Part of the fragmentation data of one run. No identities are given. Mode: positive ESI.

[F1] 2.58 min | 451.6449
large, over 25%	204.0896
medium, 5 to 25%	97.0290 130.0509 168.0653 177.0792 196.0648 205.0911 210.0179
small, up to 5%	242.0682

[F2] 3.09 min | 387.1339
large, over 25%	213.0446 231.0545 249.0643
medium, 5 to 25%	195.0341 214.0478 232.0550
small, up to 5%	101.0602 107.0488 130.0871 175.0300 197.0390 215.0430 225.0574 233.0570

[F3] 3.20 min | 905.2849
large, over 25%	905.2875
small, up to 5%	847.3300

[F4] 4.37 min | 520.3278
large, over 25%	520.3257
small, up to 5%	95.0857 130.0683 159.1177 223.0905 257.1170 261.1045 279.0420 402.2756 421.2855 477.1222 503.2202 517.3042

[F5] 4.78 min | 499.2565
large, over 25%	269.1070 287.1178 305.1280
medium, 5 to 25%	123.0421 181.0864 251.0956 267.1183 270.1087 288.1201 306.1309 323.1391 386.2737 404.2815 497.2751 499.2515
small, up to 5%	99.0453 209.0790 211.0979 237.1111 241.1058 251.1271 257.1154 271.1212 297.1275 331.0788

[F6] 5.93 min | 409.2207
large, over 25%	238.2555 256.2646
medium, 5 to 25%	98.9824 163.0750 171.0346 237.1072 239.2570 257.2668 267.1234 291.1576 336.2350 349.1609 407.2467

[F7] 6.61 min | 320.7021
large, over 25%	221.1237 227.1227 246.1493 255.1548 258.1411 267.1469 293.6868 301.1439 302.6925 303.1895 311.6974 312.1956 320.7013
medium, 5 to 25%	152.0409 164.1429 165.1012 170.0491 188.0577 212.1200 224.1271 232.1520 237.1439 256.1257 260.1403 265.1149 280.1805 283.1305 298.1934

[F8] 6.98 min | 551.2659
large, over 25%	522.2275 551.2652
medium, 5 to 25%	123.0420 193.0818 195.0994 277.1515 345.2334 507.2312 508.2498 509.2549 523.2310 523.2662 525.2905 549.3464
small, up to 5%	138.0660 166.0940 235.1216 265.1048 292.2609 309.1654 351.1762 379.1855 451.2305 461.3259 479.2894 481.3062 495.2360 521.2383

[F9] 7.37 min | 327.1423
large, over 25%	186.2222
medium, 5 to 25%	111.0440 125.0200 171.0338 179.0711 183.0657 184.2073 187.2283 237.1107 269.1415 325.1631

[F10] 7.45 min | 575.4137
large, over 25%	575.4114
small, up to 5%	93.0711 105.0698 139.0067 181.0873 195.0720 197.0774 269.1367 281.1299 309.1680 329.1576 369.1853 385.1794 535.2476 535.2841 573.2855 573.3741

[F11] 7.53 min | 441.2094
large, over 25%	97.0640 107.0832 121.0645 123.0442 135.1187 137.0601 137.0944 145.1017 163.0726 179.1070 181.0827 193.0868 197.0811 221.1141 237.1125 251.1275 255.1232 267.1232 295.1497 307.1576 311.1525 313.1573 439.2445

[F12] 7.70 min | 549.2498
large, over 25%	521.2539 549.2513
medium, 5 to 25%	421.2377 478.2317 493.2592 522.2599 523.2720 535.2742
small, up to 5%	119.0814 123.0815 179.0696 181.0829 307.1443 433.2042 447.2134 449.2393 450.2384 461.2021 475.2079 475.2443 480.2524 492.2152 493.3004 495.2580 509.2533 521.1684 524.2737 533.2608

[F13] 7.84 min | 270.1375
large, over 25%	196.0986 203.1086 210.1139 240.1266
medium, 5 to 25%	182.0886 183.0956 188.0854 189.0918 195.0899 197.1058 202.1001 204.1151 209.0900 211.0841 211.1199 216.0999 217.1055 217.1214 218.0947 218.1303 223.1018 224.1086 226.1105 230.0966 231.1197 237.1076 238.1142 252.1251

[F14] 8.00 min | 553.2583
large, over 25%	553.2568
medium, 5 to 25%	121.0632 123.0423 147.1180 177.0865 181.0836 223.0950 235.1275 237.1098 309.1714 323.1472 495.2809 551.2787 551.3693
small, up to 5%	123.0802 135.0472 191.0691 197.0809 235.0944 271.1180 293.1406 295.1530 311.1499 349.1612 419.1816

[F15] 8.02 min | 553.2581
large, over 25%	553.2562
medium, 5 to 25%	121.0630 137.0571 193.0830 237.1112 279.1276 295.1530 419.1834 551.2637
small, up to 5%	123.0449 138.0643 164.9220 177.0898 181.0810 195.1081 209.0777 217.0849 239.0904 249.1103 253.1028 255.1220 267.1206 287.1260 551.3629

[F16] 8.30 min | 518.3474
large, over 25%	121.0284 412.2873 518.3464
medium, 5 to 25%	95.0860 97.0672 122.0303 123.0440 137.0575 160.0726 176.0701 181.0849 188.0708 195.0975 197.0753 237.1073 265.2536 292.2666 293.2523 311.1479 384.2866 413.2883 430.2982 434.2901 448.3062 449.3093 515.3901 516.3921
small, up to 5%	279.1237

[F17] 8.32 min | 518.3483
large, over 25%	121.0290 518.3483
medium, 5 to 25%	122.0325 137.0584 138.0578 160.0744 188.0719 255.1229 264.2696 265.2543 293.2482 384.2957 412.2851 413.2913 430.2942 431.3007 448.3063 449.3054
small, up to 5%	123.1185 179.1083 181.0860 195.0990 197.0790 294.2509 385.2895 386.3036 500.3260 515.3853

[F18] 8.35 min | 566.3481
large, over 25%	121.0293 412.2872 430.2915 448.3073 566.3488
medium, 5 to 25%	122.0314 123.0430 138.0543 188.0715 209.0798 211.0913 293.2536 384.2924 385.2899 413.2839 449.3068 548.3390 563.3765
small, up to 5%	109.1011 137.0563 162.0573 205.0850 249.1129 255.1193 265.2550 310.3285 349.2021 414.2893

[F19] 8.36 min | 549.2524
large, over 25%	549.2495
medium, 5 to 25%	97.0647 123.0430 163.0705 179.0664 197.0783 211.0934 237.1540 269.1375 283.1170 477.2691 503.2383 505.2550 547.4017
small, up to 5%	95.0873 165.0462 209.0782 277.0886 329.1554 546.4152 547.2555 547.2947

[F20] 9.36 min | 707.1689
large, over 25%	707.1681
medium, 5 to 25%	123.0424
small, up to 5%	137.0589 138.0668 181.0844 183.0647 193.0842 197.0813 209.0778 211.0996 223.0959 225.0663 226.9510 237.1108 255.1166 283.1177 295.1535 309.1700 311.1477 313.1606 329.1521 351.1739 357.0691 367.1771 369.1865 385.1834 439.2337 705.3779

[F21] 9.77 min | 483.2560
large, over 25%	123.0420 179.0679 181.0842 195.0980 209.0787 235.1330 237.1099 251.1266 295.1512 481.2701
medium, 5 to 25%	121.0621 137.0579 163.0761 179.1047 184.8896 193.0838 197.0783 219.0987 223.0932 253.1068 255.1192 267.1187 277.1376 291.1547 293.1381 311.1459 351.1772 483.2603

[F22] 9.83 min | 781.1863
large, over 25%	781.1864
medium, 5 to 25%	123.0422 193.0806 197.0788 209.0793 211.0964 226.9548 237.1114 251.1248 255.1183 295.1476 355.0703 357.0690 367.1685 381.1868 403.1927 409.2201 425.2169 441.2105
small, up to 5%	137.0585 179.0706 181.0846 267.1151 311.1553 329.1609 369.1917 391.2030 459.2132

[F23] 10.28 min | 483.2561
large, over 25%	123.0422 179.0695 181.0835 193.0836 195.1001 209.0785 221.1158 235.1314 237.1097 251.1263 255.1199 267.1218 295.1518 481.2435 483.2513
medium, 5 to 25%	121.0612 137.0591 163.0745 165.0518 177.0869 179.1045 223.0935 238.1154 253.1422 281.1360 335.1812 351.1784 353.1937

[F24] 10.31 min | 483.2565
large, over 25%	123.0423 179.0686 181.0831 195.0997 209.0790 237.1101 295.1510 481.2725
medium, 5 to 25%	121.0633 137.0571 177.0902 183.0637 193.0861 197.0794 209.1136 221.1114 223.0932 235.1320 251.1239 277.1430 296.1539 307.1490 309.1660 311.1448 351.1770 353.1949 409.2208 483.2615

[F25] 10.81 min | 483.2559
large, over 25%	123.0419 165.0557 179.0683 181.0854 193.0849 195.1004 197.0789 209.0794 223.0950 235.1320 237.1100 251.1260 295.1530 481.2437 483.2600
medium, 5 to 25%	137.0580 238.1104 253.1033 253.1413 255.1190 277.1441 293.1352 293.1709 296.1529 309.1676 311.1441 351.1772 353.1946

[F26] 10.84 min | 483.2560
large, over 25%	123.0422 137.0580 179.0704 181.0842 193.0844 195.0991 209.0790 223.0955 235.1327 237.1103 238.1153 251.1260 295.1506 351.1774 353.1946 481.2637 483.2593
medium, 5 to 25%	163.0744 164.0814 165.0508 165.0909 177.0881 179.1037 197.0777 209.1146 221.1167 255.1200 311.1488

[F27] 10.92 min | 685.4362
large, over 25%	685.4365
small, up to 5%	123.0423 137.0576 158.9636 181.0857 195.0977 197.0791 209.0791 211.0928 216.9262 223.0939 226.9518 235.1311 237.1111 251.1236 255.1202 293.1377 295.1541 311.1441 323.1458 325.1623 329.1598 341.1559 343.1745 367.1763 369.1901 381.1904 385.1861

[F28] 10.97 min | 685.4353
large, over 25%	685.4351
small, up to 5%	123.0419 137.0579 158.9666 179.0672 181.0843 195.0979 209.0788 226.9543 237.1106 251.1295 253.1042 253.1378 255.1195 283.1150 295.1528 323.1435 329.1575 369.1895 385.1849

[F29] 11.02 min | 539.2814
large, over 25%	123.0417 137.0573 179.0690 181.0818 193.0844 195.1003 200.9539 223.0943 235.1292 237.1106 251.1255 267.1197 293.1353 295.1528 351.1816 353.1951
medium, 5 to 25%	163.0735 209.0815 221.0783 239.1233 253.1388 255.1194 277.1387 279.1233 311.1454 409.2233 411.2298 537.2958

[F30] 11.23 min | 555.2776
large, over 25%	90.9781 123.0434 137.0574 158.9648 179.0673 181.0844 193.0856 195.1004 197.0785 209.0773 221.1154 223.0945 235.1298 237.1107 251.1255 295.1558 309.1687 311.1486 365.1939 553.2937
medium, 5 to 25%	163.0718 211.0926 255.1191 267.1224 277.1437 293.1313 323.1468 351.1746

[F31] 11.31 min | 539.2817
large, over 25%	282.2799
medium, 5 to 25%	123.0422 137.0572 179.0688 181.0836 195.0979 221.1164 223.0947 235.1310 237.1103 251.1227 277.1445 281.2965 283.2843 295.1524 299.3068 353.1982 537.2598 539.2837
small, up to 5%	177.0891 193.0830 197.0789 209.0790 253.1438 293.1347 293.1690 537.3009 537.5332

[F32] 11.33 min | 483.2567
large, over 25%	123.0430 181.0846 195.0998 223.0949 235.1301 237.1104 295.1503
medium, 5 to 25%	137.0587 177.0884 179.0691 193.0858 197.0777 209.0796 221.1163 251.1267 253.1386 255.1201 267.1209 277.1416 279.1239 293.1371 307.1519 309.1335 311.1450 351.1784 353.1924 481.2718 483.2535

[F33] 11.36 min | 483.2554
large, over 25%	123.0421 137.0571 179.0673 181.0847 195.0986 197.0789 209.0785 235.1307 237.1104 251.1250 295.1520 483.2581
medium, 5 to 25%	121.0625 177.0923 193.0854 209.1148 221.1148 223.0964 249.1099 253.1035 253.1417 255.1208 293.1372 309.1276 309.1695 351.1791 353.1963 481.2731

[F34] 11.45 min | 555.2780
large, over 25%	123.0424 137.0569 158.9652 163.0735 179.0683 181.0838 193.0850 195.0991 197.0793 209.0788 211.0957 223.0943 226.9523 237.1107 251.1248 255.1199 269.1357 293.1383 295.1514 309.1700 311.1478 325.1641 351.1766 553.2920 555.2794
medium, 5 to 25%	183.0627 253.1045 267.1183

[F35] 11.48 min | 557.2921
large, over 25%	123.0423 137.0567 158.9644 179.0680 181.0846 193.0862 195.0993 209.0795 223.0946 235.1308 237.1106 255.1217 295.1501 311.1482 555.2794 557.2902
medium, 5 to 25%	90.9782 121.0624 132.9873 138.0647 183.0619 197.0775 216.9229 226.9539 251.1249 269.1349 309.1681 367.2098

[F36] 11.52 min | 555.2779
large, over 25%	123.0427 137.0561 158.9652 181.0838 193.0834 195.1001 209.0795 223.0950 226.9536 235.1315 237.1108 239.1264 253.1435 255.1183 295.1544 553.2982
medium, 5 to 25%	179.0686 179.1043 197.0793 251.1261 253.1091 267.1172 293.1339 307.1526 309.1660 311.1467 351.1764 555.2706

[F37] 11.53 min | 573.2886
large, over 25%	123.0426 137.0581 181.0849 193.0821 195.0999 197.0790 237.1108 295.1537
medium, 5 to 25%	177.0910 179.0667 179.1051 183.0614 209.0804 211.0929 223.0947 235.1344 239.1257 251.1272 253.1413 255.1179 267.1163 269.1360 271.1169 311.1477 325.1659 329.1563 571.3053 573.2875

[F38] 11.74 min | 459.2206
large, over 25%	123.0419 137.0577 165.0522 179.0690 181.0850 183.0616 195.0998 197.0804 237.1113 255.1220 269.1384
medium, 5 to 25%	121.0643 138.0637 177.0879 191.0308 193.0837 209.0789 211.0931 235.1303 253.1054 253.1411 311.1467 323.1482 327.1835 329.1573 457.2440 457.3090 459.2220

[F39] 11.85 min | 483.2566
large, over 25%	123.0418 179.0708 181.0827 193.0842 195.1003 209.0793 223.0930 237.1109 251.1237 293.1405 295.1533 351.1812 481.2436 483.2559
medium, 5 to 25%	137.0565 163.0740 179.1053 197.0791 209.1171 235.1289 238.1128 251.0894 253.1410 255.1201 293.1705 349.1613 353.1982 481.2674

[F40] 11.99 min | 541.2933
large, over 25%	123.0426 137.0571 177.0905 179.0690 181.0828 193.0836 195.0980 200.9532 209.0804 223.0945 235.1322 237.1116 251.1260 295.1512 353.1992 539.2866 541.2988
medium, 5 to 25%	183.0652 197.0803 267.1205 293.1382 293.1700 295.1169 296.1543 307.1508 311.1466 351.1807 409.2205

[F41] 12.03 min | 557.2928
large, over 25%	123.0421 137.0571 158.9651 179.0681 181.0841 193.0841 195.1006 197.0787 209.0785 226.9525 237.1105 251.1259 255.1221 295.1523 311.1444 325.1651 555.3070 557.2908
medium, 5 to 25%	121.0629 165.0548 216.9233 223.0965 239.1292 253.1028 313.1645 351.1839 367.1754 427.2292

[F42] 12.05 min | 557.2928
large, over 25%	90.9769 123.0420 137.0590 158.9638 177.0889 179.0691 179.1036 181.0837 193.0849 195.0992 197.0802 209.0789 216.9223 223.0948 226.9525 235.1344 237.1097 251.1252 253.1411 255.1208 267.1213 295.1524 311.1466 353.1926 367.2100 369.1880 555.2911 557.2959

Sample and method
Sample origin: Rhinoceros unicornis
Instrument: maXis
Study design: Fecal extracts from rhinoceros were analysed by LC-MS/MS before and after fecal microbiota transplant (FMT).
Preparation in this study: Fecal samples extracted with standard methanol extraction; Bruker maXis Impact QTOF, C18 reversed-phase UHPLC, positive polarity LC-MS/MS.
Material: feces
Method: maXis C18 UHPLC positive
Extract: methanol
Title: SD Zoo - Rhino FMT - Maxis
